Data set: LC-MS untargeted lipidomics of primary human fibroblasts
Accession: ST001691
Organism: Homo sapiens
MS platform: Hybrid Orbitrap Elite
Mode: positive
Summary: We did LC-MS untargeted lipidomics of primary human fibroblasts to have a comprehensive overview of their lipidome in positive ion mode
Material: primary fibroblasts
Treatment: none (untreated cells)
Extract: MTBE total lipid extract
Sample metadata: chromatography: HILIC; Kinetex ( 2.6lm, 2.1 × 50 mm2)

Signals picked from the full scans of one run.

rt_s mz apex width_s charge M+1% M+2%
238 217.107 9.3e3 8 - - -
238 338.233 8.8e3 20 - - -
238 421.225 5.3e3 7 - - -
239 284.961 8.4e3 16 - - -
239 512.415 6.3e3 5 - - -
239 399.322 6.1e3 10 - - -
239 639.611 5.1e3 28 - - -
239 264.934 4.8e3 16 - - -
239 223.154 4.4e3 11 - - -
239 534.819 3.4e3 12 - - -
239 210.170 3.2e3 6 - - -
240 262.921 9.4e3 16 - - -
240 240.181 9.2e3 17 - - -
240 296.243 8.1e3 18 - - -
240 511.374 4.5e3 19 - - -
241 366.897 7.9e3 14 - - -
241 681.484 6.9e3 14 - - -
241 653.415 6.7e3 7 - - -
241 704.010 6.3e3 12 - - -
241 424.363 5.3e3 21 - - -
241 304.300 5.0e3 7 - - -
241 400.350 4.4e3 14 - - -
241 249.206 4.1e3 6 - - -
241 213.112 3.2e3 7 - - -
242 310.231 5.1e3 3 - - -
242 438.379 4.3e3 6 - - -
242 308.280 3.6e3 8 - - -
242 360.275 3.5e3 5 - - -
242 253.180 2.4e3 7 - - -
242 472.363 5.0e3 12 - - -
242 225.196 4.8e3 6 - - -
242 1146.340 4.8e3 16 - - -
242 497.358 4.2e3 10 - - -
242 285.937 3.7e3 7 - - -
242 394.259 3.6e3 11 - - -
242 209.201 3.3e3 8 - - -
243 652.411 1.0e4 12 - - -
243 337.212 8.9e3 16 - - -
243 280.163 8.2e3 6 - - -
243 336.311 7.4e3 14 - - -
